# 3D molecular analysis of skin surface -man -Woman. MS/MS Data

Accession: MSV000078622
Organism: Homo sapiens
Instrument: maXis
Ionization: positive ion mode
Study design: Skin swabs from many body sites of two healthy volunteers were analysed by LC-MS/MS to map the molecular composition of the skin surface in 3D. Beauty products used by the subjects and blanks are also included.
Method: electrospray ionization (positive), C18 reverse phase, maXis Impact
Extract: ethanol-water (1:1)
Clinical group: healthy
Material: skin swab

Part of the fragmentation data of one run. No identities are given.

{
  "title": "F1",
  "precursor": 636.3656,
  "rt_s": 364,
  "mzs": [125.0948, 172.1024, 227.2022, 259.1810, 265.1006, 283.1735, 290.1794, 295.2054, 321.1782, 322.1635, 373.2874, 379.9076, 381.3249, 397.2361, 425.2720, 448.2557, 453.2801, 493.2137, 508.7429, 547.3143, 547.3469, 581.3005, 583.3177, 592.3441, 598.0810, 607.6691, 615.3867, 617.4225, 626.8050, 631.3428, 633.3245, 633.3773, 633.8708, 634.4000, 634.8132, 636.3678],
  "intensities": [24, 22, 31, 20, 30, 22, 26, 26, 28, 36, 22, 22, 20, 22, 19, 20, 26, 21, 24, 22, 19, 19, 20, 25, 20, 21, 23, 19, 21, 22, 20, 25, 22, 22, 25, 100]
}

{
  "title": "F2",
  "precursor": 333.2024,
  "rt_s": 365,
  "mzs": [150.0627, 153.0101, 165.1197, 267.0651, 273.1032, 287.1599, 296.2187, 312.1014, 316.2042, 329.1748, 331.1060, 331.1901, 333.2019],
  "intensities": [34, 33, 12, 34, 58, 38, 29, 39, 40, 38, 32, 32, 100]
}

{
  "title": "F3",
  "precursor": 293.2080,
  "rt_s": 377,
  "mzs": [175.1472, 213.7586, 215.8735, 247.1979, 249.2267, 273.2115, 291.1866, 293.2085],
  "intensities": [33, 21, 13, 25, 19, 29, 40, 100]
}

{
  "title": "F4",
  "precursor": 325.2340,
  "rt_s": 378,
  "mzs": [148.0215, 161.1337, 163.1536, 167.8340, 169.1127, 174.8786, 218.2545, 225.2222, 245.9603, 267.2763, 281.2342, 285.2710, 286.2868, 288.2433, 289.1767, 289.2140, 289.2410, 295.1472, 296.9828, 303.0017, 316.9865, 320.3191, 323.2136, 325.2355],
  "intensities": [29, 25, 39, 19, 35, 6, 11, 9, 26, 34, 24, 53, 22, 19, 30, 23, 30, 19, 24, 9, 40, 26, 35, 100]
}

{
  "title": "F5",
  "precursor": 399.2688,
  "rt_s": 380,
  "mzs": [97.0236, 97.1001, 127.0344, 145.0435, 176.8608, 185.1777, 193.1237, 201.0081, 209.2373, 218.0957, 221.2284, 239.2319, 251.1218, 254.1017, 265.1556, 281.2423, 282.2798, 283.2805, 286.1452, 296.2938, 320.1231, 353.1322, 355.1508, 357.1490, 357.1884, 375.1816, 375.7331, 376.2116, 378.2798, 379.2954, 380.3148, 381.3091, 382.3515, 397.2002, 397.2319, 397.3033],
  "intensities": [49, 43, 57, 51, 63, 42, 62, 47, 42, 38, 61, 50, 59, 39, 39, 43, 55, 70, 86, 57, 66, 55, 49, 100, 57, 42, 88, 50, 54, 51, 43, 42, 45, 67, 45, 76]
}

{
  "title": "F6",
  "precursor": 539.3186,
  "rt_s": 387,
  "mzs": [113.0618, 165.1294, 189.1230, 209.1077, 227.0388, 243.1185, 261.1166, 294.2143, 343.2091, 351.1937, 365.1527, 370.2593, 371.2365, 375.2548, 379.1861, 398.2838, 418.0541, 432.2035, 464.0040, 479.2747, 495.2444, 497.1774, 497.3727, 498.4875, 503.3162, 505.3544, 507.4908, 519.3516, 521.3220, 523.3507, 532.9379, 536.3802, 537.2858, 537.3463, 539.3174],
  "intensities": [24, 26, 20, 26, 20, 22, 19, 19, 25, 13, 21, 24, 22, 26, 14, 18, 19, 30, 35, 21, 36, 17, 22, 22, 15, 19, 29, 17, 15, 25, 20, 17, 20, 59, 100]
}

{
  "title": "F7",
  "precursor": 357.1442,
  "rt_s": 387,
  "mzs": [82.9423, 163.0772, 177.0673, 181.1051, 205.1548, 227.0658, 231.2084, 240.7255, 291.1905, 314.3025, 319.2227, 332.3054, 336.6990, 345.6877, 355.2453, 355.2755, 355.3086, 357.1486],
  "intensities": [16, 25, 41, 23, 23, 20, 23, 25, 27, 27, 25, 23, 27, 42, 30, 22, 22, 100]
}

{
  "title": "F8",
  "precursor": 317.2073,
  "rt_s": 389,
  "mzs": [117.0562, 120.9578, 135.1160, 146.8252, 149.0694, 149.0986, 150.1576, 189.1669, 196.1142, 199.0602, 221.1486, 257.1471, 270.0427, 282.2398, 283.2572, 317.2091],
  "intensities": [14, 16, 20, 14, 16, 7, 13, 16, 16, 14, 16, 16, 18, 15, 20, 100]
}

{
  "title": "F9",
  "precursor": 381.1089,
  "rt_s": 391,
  "mzs": [74.9377, 97.9039, 105.0322, 106.0402, 163.0823, 170.9736, 198.0561, 235.1472, 250.1827, 270.0230, 286.3069, 298.2359, 299.2542, 341.2466, 349.1973, 349.7033, 356.0330, 362.0596, 363.6862, 363.8835, 365.1261, 375.7022, 378.2643, 379.1485, 381.1035],
  "intensities": [17, 26, 11, 28, 18, 20, 3, 22, 15, 18, 26, 17, 19, 15, 23, 22, 22, 12, 6, 9, 28, 25, 18, 16, 100]
}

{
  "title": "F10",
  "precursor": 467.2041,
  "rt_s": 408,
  "mzs": [95.0848, 110.1059, 130.0742, 168.9550, 170.0563, 175.0998, 183.0955, 193.1266, 206.1539, 227.2040, 242.9574, 277.1902, 305.1572, 307.2503, 309.1967, 317.1674, 324.2497, 325.2503, 330.0347, 341.2101, 377.2318, 403.2568, 424.1851, 425.1408, 427.2281, 435.3086, 442.1916, 464.2575, 464.3089, 464.8538, 465.2959, 465.3287, 467.2025],
  "intensities": [20, 20, 16, 19, 18, 15, 23, 19, 21, 24, 15, 16, 26, 15, 14, 24, 19, 19, 19, 11, 22, 17, 14, 11, 15, 22, 16, 15, 14, 16, 27, 21, 100]
}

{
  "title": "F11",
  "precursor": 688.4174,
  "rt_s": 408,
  "mzs": [84.9446, 109.1016, 131.0840, 145.0149, 151.1104, 163.0088, 169.0740, 176.9960, 185.9234, 216.0520, 247.1386, 271.1495, 287.1497, 358.2299, 371.6857, 379.1537, 389.2675, 391.2412, 391.3594, 431.2444, 453.3311, 458.2048, 479.2926, 483.3623, 491.1562, 499.3637, 503.3925, 509.3313, 617.5810, 650.8703, 671.4071, 684.4446, 685.4262, 685.9772, 686.3940, 688.4175],
  "intensities": [15, 12, 12, 11, 14, 13, 14, 15, 11, 15, 14, 14, 12, 12, 16, 15, 13, 12, 13, 12, 12, 16, 13, 19, 12, 12, 11, 14, 12, 12, 13, 14, 21, 20, 12, 100]
}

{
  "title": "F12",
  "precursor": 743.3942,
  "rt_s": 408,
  "mzs": [95.0890, 125.0970, 126.1097, 131.0499, 153.1257, 175.8882, 179.9794, 184.0663, 247.1667, 247.7178, 285.1464, 313.2820, 317.1638, 319.1804, 324.3500, 325.9112, 342.2146, 343.2758, 379.1439, 393.2990, 403.2568, 446.9379, 467.1911, 483.3719, 483.4542, 483.8438, 484.3722, 556.2865, 599.3182, 672.3848, 697.4725, 708.9149, 719.8735, 739.4464, 740.3658, 741.4495],
  "intensities": [18, 31, 16, 16, 18, 16, 17, 16, 16, 15, 17, 27, 14, 15, 16, 18, 15, 17, 14, 14, 15, 15, 31, 100, 19, 22, 54, 14, 14, 17, 15, 15, 16, 18, 15, 16]
}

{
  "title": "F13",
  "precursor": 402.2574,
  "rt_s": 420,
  "mzs": [229.1370, 236.9546, 245.0527, 271.0937, 273.2082, 283.2617, 315.1995, 318.1996, 321.0498, 329.1456, 331.2614, 333.2132, 363.1892, 366.2377, 378.8492, 383.2512, 392.8016, 399.2004, 399.2427, 399.3058, 399.7510, 399.9023, 400.2550, 400.3042, 400.3721, 402.2585],
  "intensities": [12, 7, 7, 8, 10, 9, 7, 10, 9, 11, 8, 7, 7, 8, 9, 8, 7, 17, 9, 39, 12, 9, 10, 33, 9, 100]
}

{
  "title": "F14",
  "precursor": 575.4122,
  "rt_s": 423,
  "mzs": [98.0339, 119.0847, 130.0287, 137.1013, 138.0397, 179.0725, 205.1205, 209.0444, 240.1330, 241.1086, 243.1278, 256.2381, 262.0663, 282.7314, 287.1595, 331.0403, 349.1675, 365.1223, 391.1975, 402.3776, 429.5180, 437.2205, 438.7033, 488.8515, 501.3667, 510.9626, 511.1381, 511.3226, 512.8134, 518.1593, 540.1390, 553.2061, 561.4617, 573.1328, 573.3580, 575.4120],
  "intensities": [4, 5, 4, 4, 3, 4, 4, 3, 4, 4, 3, 4, 4, 4, 4, 3, 5, 4, 4, 4, 4, 4, 3, 3, 4, 4, 5, 5, 4, 3, 5, 3, 4, 4, 5, 100]
}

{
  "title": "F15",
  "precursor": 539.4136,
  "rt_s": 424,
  "mzs": [123.0175, 131.0793, 133.0815, 162.1204, 169.1877, 177.1123, 185.1045, 189.1667, 213.2164, 214.2329, 239.1377, 254.1333, 257.1309, 259.1071, 265.1584, 279.2349, 299.0716, 327.2091, 328.1891, 348.1900, 372.2457, 408.3362, 415.1696, 439.2711, 471.7315, 473.3285, 474.3505, 475.3133, 483.3529, 489.4897, 524.2889, 530.8579, 536.6290, 537.2932, 537.3593, 539.4070],
  "intensities": [36, 49, 37, 46, 50, 36, 38, 37, 39, 48, 37, 52, 36, 34, 40, 54, 44, 37, 36, 34, 37, 35, 42, 39, 44, 60, 37, 43, 38, 38, 45, 38, 35, 38, 53, 100]
}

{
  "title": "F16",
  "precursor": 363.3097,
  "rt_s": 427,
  "mzs": [91.9267, 107.0759, 111.1192, 113.1191, 115.1092, 125.1394, 127.1446, 133.0849, 136.1430, 151.1007, 154.8473, 157.0993, 158.9609, 169.1932, 175.1000, 177.0252, 177.1121, 191.0386, 195.1223, 196.1234, 213.8373, 214.2217, 244.2374, 247.8182, 257.2468, 258.2465, 281.2432, 282.2400, 297.2418, 297.3503, 298.2536, 301.2688, 313.7950, 345.2924, 361.3675, 363.3136],
  "intensities": [19, 14, 20, 15, 16, 17, 18, 34, 12, 19, 16, 20, 17, 22, 12, 18, 52, 15, 32, 18, 17, 15, 14, 13, 16, 14, 67, 14, 24, 23, 23, 17, 14, 17, 28, 100]
}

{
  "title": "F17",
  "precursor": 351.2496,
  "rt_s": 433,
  "mzs": [135.0767, 136.1080, 169.0144, 225.0220, 238.1693, 248.2128, 267.9600, 277.2099, 279.2318, 291.2687, 295.2942, 309.2034, 312.3261, 313.2826, 317.2877, 329.2503, 331.2889, 331.3034, 331.3128, 335.3055, 349.1862, 351.2488],
  "intensities": [22, 17, 21, 20, 21, 27, 21, 24, 15, 18, 16, 17, 21, 25, 20, 33, 27, 17, 21, 20, 20, 100]
}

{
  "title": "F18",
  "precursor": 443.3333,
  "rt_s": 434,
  "mzs": [109.1036, 114.9511, 179.0619, 179.1072, 200.1456, 204.8898, 221.0864, 224.1541, 232.1264, 233.1312, 238.7441, 255.2255, 290.2031, 300.1812, 302.2607, 303.1923, 313.2097, 317.3658, 338.1396, 338.7108, 370.3054, 387.0752, 395.9835, 408.0791, 409.2540, 423.8570, 427.3636, 437.3164, 441.1248, 441.1836, 443.3346],
  "intensities": [4, 4, 5, 4, 6, 6, 4, 4, 5, 5, 5, 4, 4, 4, 6, 3, 4, 3, 4, 6, 4, 5, 4, 4, 5, 3, 5, 5, 5, 14, 100]
}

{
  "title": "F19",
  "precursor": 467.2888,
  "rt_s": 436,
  "mzs": [177.1073, 209.1138, 228.1952, 241.1059, 249.9911, 256.2358, 283.1671, 311.2476, 339.2096, 352.0265, 354.2070, 379.7218, 384.1209, 391.2572, 399.1945, 414.3151, 427.1996, 427.2325, 428.3233, 431.2943, 432.3200, 442.3510, 447.3212, 464.3092, 465.2762, 465.3932, 465.7730, 467.2873],
  "intensities": [9, 12, 11, 14, 12, 8, 11, 12, 8, 12, 11, 12, 9, 12, 9, 12, 10, 13, 11, 8, 8, 13, 9, 10, 32, 9, 35, 100]
}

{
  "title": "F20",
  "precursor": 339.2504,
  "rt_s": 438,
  "mzs": [153.0297, 171.1143, 175.1525, 229.7370, 235.2268, 244.9532, 271.1658, 277.1919, 300.8680, 315.1466, 321.1676, 321.2425, 321.2746, 337.1046, 337.1570, 337.2839, 339.2498],
  "intensities": [33, 24, 39, 26, 44, 42, 28, 32, 41, 30, 47, 22, 31, 100, 40, 23, 66]
}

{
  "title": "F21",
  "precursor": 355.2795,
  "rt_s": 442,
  "mzs": [104.0047, 112.8419, 117.0756, 118.9980, 133.0993, 137.1294, 211.0609, 241.0717, 257.1982, 293.2764, 311.2790, 313.2936, 314.0099, 314.2886, 314.3345, 315.1537, 331.3041, 332.3050, 332.7666, 336.2950, 346.3137, 351.2984, 352.2466, 352.7137, 355.2825],
  "intensities": [5, 8, 6, 11, 8, 9, 9, 8, 8, 7, 7, 10, 3, 7, 11, 7, 20, 10, 3, 7, 9, 3, 7, 6, 100]
}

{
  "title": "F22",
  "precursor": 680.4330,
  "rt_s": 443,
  "mzs": [146.1075, 189.1176, 225.0878, 268.1491, 274.9712, 292.2037, 336.2851, 337.1132, 363.2500, 365.1401, 383.2591, 415.2348, 435.3252, 493.3685, 495.0632, 605.4585, 619.4470, 629.3340, 633.9060, 655.9767, 656.4221, 661.6645, 672.0306, 676.8848, 676.9354, 677.4091, 677.4815, 677.7395, 677.9180, 677.9585, 678.3857, 678.4267, 678.4503, 678.7319, 678.8109, 680.4290],
  "intensities": [12, 13, 13, 11, 12, 11, 11, 28, 11, 31, 11, 14, 11, 10, 15, 12, 16, 11, 11, 15, 11, 12, 13, 11, 12, 23, 20, 15, 21, 18, 19, 16, 20, 11, 14, 100]
}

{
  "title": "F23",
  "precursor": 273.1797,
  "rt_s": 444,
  "mzs": [132.1137, 139.1481, 144.0720, 211.2025, 212.2161, 230.2167, 231.2145, 233.1767, 237.0954, 237.1813, 242.7742, 258.2206, 271.1541, 271.2706, 273.1787],
  "intensities": [33, 44, 28, 35, 27, 63, 35, 15, 35, 32, 5, 13, 18, 35, 100]
}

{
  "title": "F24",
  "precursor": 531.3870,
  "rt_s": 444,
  "mzs": [119.0848, 151.1445, 161.0983, 185.0802, 201.0843, 203.9734, 217.1591, 229.0104, 233.1129, 233.2010, 248.7430, 250.1481, 283.2672, 301.2028, 302.1603, 315.2136, 319.1873, 322.3348, 326.3818, 347.2809, 353.8882, 367.2507, 431.2152, 442.7523, 447.1775, 463.9998, 494.3325, 507.6613, 518.6171, 521.2766, 529.2685, 529.3187, 529.3322, 529.3967, 529.4379, 531.3835],
  "intensities": [12, 8, 12, 12, 11, 13, 11, 11, 9, 8, 11, 8, 11, 10, 11, 12, 8, 9, 8, 8, 9, 9, 10, 9, 9, 11, 8, 11, 8, 8, 9, 8, 13, 12, 10, 100]
}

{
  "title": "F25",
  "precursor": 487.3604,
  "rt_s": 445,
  "mzs": [149.1324, 156.0928, 177.0328, 183.0656, 189.1284, 191.9637, 211.1676, 217.1062, 227.0237, 252.1920, 260.1558, 290.0842, 295.9647, 298.0502, 303.0291, 303.8405, 319.1799, 329.2284, 336.2061, 351.2980, 378.1828, 383.9057, 404.0000, 416.1840, 420.1238, 424.9843, 431.3182, 434.2622, 440.1718, 447.1014, 451.0154, 455.4391, 485.1180, 485.2582, 485.3126, 487.3580],
  "intensities": [6, 4, 6, 4, 4, 4, 4, 7, 5, 6, 4, 6, 6, 4, 5, 4, 5, 4, 4, 5, 4, 6, 6, 4, 5, 4, 5, 5, 4, 4, 4, 5, 4, 5, 4, 100]
}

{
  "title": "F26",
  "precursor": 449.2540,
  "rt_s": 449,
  "mzs": [137.0289, 138.0887, 141.0986, 149.1250, 163.1457, 172.1413, 188.9777, 194.0900, 207.1463, 241.1887, 282.1390, 317.1029, 321.8450, 337.1078, 339.1024, 353.2814, 354.0300, 365.2322, 367.4493, 367.9798, 369.1376, 369.2447, 369.2966, 370.2959, 371.3013, 371.7195, 372.6833, 405.2168, 409.2263, 428.3181, 430.2356, 446.0832, 446.3901, 447.3012, 447.3789, 449.2548],
  "intensities": [7, 11, 10, 5, 9, 8, 6, 9, 7, 10, 9, 11, 10, 9, 5, 5, 10, 5, 6, 8, 6, 8, 100, 15, 6, 4, 4, 10, 9, 6, 10, 7, 9, 8, 6, 13]
}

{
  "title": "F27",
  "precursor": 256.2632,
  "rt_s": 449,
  "mzs": [158.0633, 189.1255, 194.8283, 205.7993, 208.9952, 224.0762, 256.2621],
  "intensities": [13, 14, 18, 10, 2, 8, 100]
}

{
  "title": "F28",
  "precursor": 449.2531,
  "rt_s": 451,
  "mzs": [165.1629, 188.8821, 202.0874, 212.2131, 243.9758, 254.7270, 306.3645, 313.2166, 350.2729, 367.2513, 368.9468, 369.3048, 370.3023, 371.1880, 371.3132, 373.0334, 373.3064, 375.3820, 381.2391, 383.1263, 384.3310, 414.0916, 441.7602, 446.3065, 447.2952, 447.3288],
  "intensities": [34, 24, 30, 20, 20, 34, 18, 33, 20, 23, 22, 100, 58, 28, 37, 4, 28, 12, 27, 27, 21, 16, 30, 24, 16, 24]
}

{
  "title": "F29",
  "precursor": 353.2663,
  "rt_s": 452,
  "mzs": [126.8977, 129.0683, 184.0717, 196.0474, 211.0898, 215.0672, 217.0771, 250.2585, 255.1912, 274.8424, 286.1454, 295.1917, 295.2753, 313.2939, 313.3127, 314.3044, 331.3022, 331.3521, 332.3165, 333.1915, 338.3082, 347.2625, 351.1454, 351.2350, 351.2835, 353.2614],
  "intensities": [33, 34, 31, 5, 46, 32, 28, 20, 11, 23, 24, 22, 27, 25, 28, 35, 78, 20, 24, 32, 35, 26, 35, 24, 64, 100]
}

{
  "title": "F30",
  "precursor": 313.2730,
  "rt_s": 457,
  "mzs": [97.9631, 100.9903, 105.0751, 109.0995, 115.0472, 118.0791, 123.1191, 135.0449, 136.0500, 136.1127, 141.1604, 149.0579, 161.1063, 162.1078, 162.9198, 164.1236, 177.0621, 180.7973, 180.8267, 195.1704, 204.1042, 220.9562, 239.2209, 239.2487, 242.8549, 254.1239, 257.2492, 262.2469, 267.2275, 275.2715, 293.1741, 303.8476, 311.1639, 311.2578, 311.3807, 313.2714],
  "intensities": [13, 13, 10, 14, 14, 21, 12, 19, 15, 12, 17, 32, 27, 19, 9, 16, 15, 13, 16, 14, 15, 9, 12, 19, 16, 14, 9, 18, 13, 16, 24, 17, 80, 19, 22, 100]
}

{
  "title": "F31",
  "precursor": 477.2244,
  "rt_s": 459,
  "mzs": [135.0050, 147.1123, 161.1261, 224.1451, 225.0071, 231.1721, 236.0913, 237.0740, 239.1440, 244.7631, 283.2672, 286.2295, 295.0514, 305.1361, 319.1731, 337.1449, 367.1676, 371.2520, 379.4615, 411.2455, 415.2064, 416.2534, 423.1320, 432.3029, 441.3463, 461.3413, 462.3979, 469.3012, 474.3118, 474.3416, 474.8133, 475.2640, 477.2238],
  "intensities": [8, 8, 9, 8, 6, 7, 11, 8, 6, 6, 6, 6, 9, 6, 6, 6, 6, 6, 6, 5, 8, 6, 7, 6, 7, 7, 7, 7, 8, 8, 14, 5, 100]
}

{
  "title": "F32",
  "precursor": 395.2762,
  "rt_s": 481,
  "mzs": [98.9802, 116.9894, 125.9801, 130.9996, 141.9916, 143.0180, 152.9976, 153.0838, 156.9869, 158.9858, 178.1071, 185.1317, 195.1343, 199.1500, 202.0139, 226.0144, 231.9141, 265.7037, 270.8020, 272.9878, 294.2110, 303.3240, 313.1744, 314.1741, 331.1898, 349.1976, 355.2937, 356.1871, 359.2966, 361.3027, 362.1544, 369.1917, 374.1954, 389.4008, 393.3106, 395.2734],
  "intensities": [5, 7, 5, 5, 5, 5, 5, 5, 6, 5, 6, 7, 5, 5, 5, 5, 5, 5, 5, 5, 5, 6, 7, 5, 7, 4, 5, 4, 5, 4, 5, 6, 10, 7, 6, 100]
}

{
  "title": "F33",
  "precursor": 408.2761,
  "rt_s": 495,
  "mzs": [90.0640, 177.1097, 250.1827, 263.1532, 270.9821, 285.1513, 300.1742, 308.1333, 313.3082, 350.3400, 357.3336, 361.2383, 371.2097, 387.2434, 388.2625, 391.2684, 397.2993, 406.3198, 406.3920, 406.7010, 408.2775],
  "intensities": [6, 7, 4, 6, 4, 6, 3, 2, 3, 6, 5, 6, 3, 3, 5, 4, 6, 4, 3, 3, 100]
}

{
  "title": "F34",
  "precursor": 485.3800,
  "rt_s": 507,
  "mzs": [157.0968, 197.2253, 210.1195, 211.1305, 221.1340, 226.9552, 268.2373, 272.1929, 341.0008, 347.7265, 350.8102, 351.6718, 352.8934, 373.8263, 399.3775, 410.2617, 420.2388, 421.3044, 425.0220, 427.3353, 432.2083, 433.2475, 439.0752, 462.8179, 467.4022, 471.9875, 476.7386, 479.7549, 483.1670, 483.2707, 483.3351, 485.3800],
  "intensities": [5, 4, 6, 3, 3, 3, 4, 5, 5, 3, 3, 3, 3, 3, 3, 5, 3, 3, 3, 4, 4, 3, 4, 5, 5, 3, 4, 4, 4, 4, 4, 100]
}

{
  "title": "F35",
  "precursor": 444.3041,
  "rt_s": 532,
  "mzs": [141.0565, 147.1173, 205.1921, 275.0538, 295.9447, 327.2097, 331.0733, 379.9350, 401.3447, 402.7056, 403.3409, 404.3368, 427.2406, 433.3178, 433.8193, 437.9414, 441.3654, 441.4178, 441.8235, 442.2964, 444.3060],
  "intensities": [7, 5, 6, 5, 4, 6, 5, 6, 5, 5, 6, 5, 5, 5, 4, 4, 5, 4, 4, 4, 100]
}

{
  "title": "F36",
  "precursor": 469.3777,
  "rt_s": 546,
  "mzs": [169.9781, 177.8360, 178.0166, 254.7332, 266.1221, 276.9048, 319.9448, 346.0502, 348.1861, 360.3156, 386.9886, 401.8345, 421.3484, 425.0580, 428.2976, 439.3452, 447.8044, 455.3625, 463.3265, 466.2357, 466.3690, 466.5237, 466.8250, 467.3290, 467.3766, 467.4183, 467.7885],
  "intensities": [59, 31, 27, 57, 29, 32, 43, 43, 48, 37, 48, 49, 75, 55, 41, 49, 52, 49, 25, 33, 39, 39, 52, 29, 100, 72, 33]
}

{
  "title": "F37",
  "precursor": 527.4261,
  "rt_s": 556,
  "mzs": [158.9580, 178.8568, 226.9487, 283.2469, 294.9452, 325.0094, 326.8960, 361.7906, 374.3529, 387.8388, 388.8586, 393.3616, 416.4926, 429.3859, 430.7893, 432.9277, 434.0465, 443.2924, 447.6866, 458.3746, 468.2967, 481.4993, 483.5279, 488.4597, 490.2649, 494.3675, 495.3504, 523.0546, 524.3478, 525.4080, 527.4268],
  "intensities": [5, 4, 5, 6, 8, 6, 7, 6, 7, 7, 8, 8, 8, 6, 6, 6, 6, 6, 5, 6, 8, 7, 4, 7, 6, 10, 6, 5, 9, 12, 100]
}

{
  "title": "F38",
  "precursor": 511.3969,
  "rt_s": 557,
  "mzs": [162.8382, 234.1561, 236.2439, 242.9196, 306.8800, 307.9723, 331.1631, 359.2055, 364.0692, 379.2555, 388.9408, 441.2909, 441.3331, 442.2911, 462.6839, 486.0913, 498.9536, 503.6148, 508.2573, 508.3425, 508.4008, 508.6657, 509.2494, 509.3257, 509.4785, 511.3934],
  "intensities": [5, 3, 6, 6, 5, 3, 5, 6, 3, 6, 4, 5, 5, 4, 6, 4, 3, 3, 4, 3, 3, 5, 3, 8, 6, 100]
}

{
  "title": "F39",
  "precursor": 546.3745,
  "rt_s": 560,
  "mzs": [127.1488, 184.8851, 193.0130, 261.1390, 370.3701, 395.7177, 401.3080, 464.2224, 475.4651, 487.4045, 509.2721, 524.3207, 525.2919, 527.3512, 535.3831, 535.8715, 536.3732, 542.2083, 543.3442, 543.3867, 543.6182, 543.6738, 543.8929, 544.1473, 544.3998, 544.8656, 546.3715],
  "intensities": [5, 4, 4, 5, 4, 7, 4, 5, 4, 4, 3, 4, 4, 4, 5, 7, 8, 4, 5, 4, 4, 5, 11, 5, 4, 4, 100]
}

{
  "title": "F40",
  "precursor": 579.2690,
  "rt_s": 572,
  "mzs": [82.9076, 129.1469, 135.1155, 142.9364, 164.9186, 166.9149, 210.9304, 211.9255, 212.9147, 226.9526, 244.9242, 294.9376, 310.9337, 336.2088, 363.9242, 373.2284, 467.3441, 476.3627, 493.2473, 511.2869, 512.2757, 524.8755, 535.3604, 536.3740, 537.3951, 554.3818, 555.6976, 576.0355, 576.3041, 576.3885, 576.5382, 576.8919, 577.3807, 577.4275, 577.4684, 579.2683],
  "intensities": [9, 15, 11, 12, 100, 12, 13, 10, 11, 11, 12, 10, 12, 13, 11, 9, 12, 8, 11, 19, 8, 8, 9, 12, 9, 10, 12, 11, 10, 14, 10, 12, 33, 10, 8, 12]
}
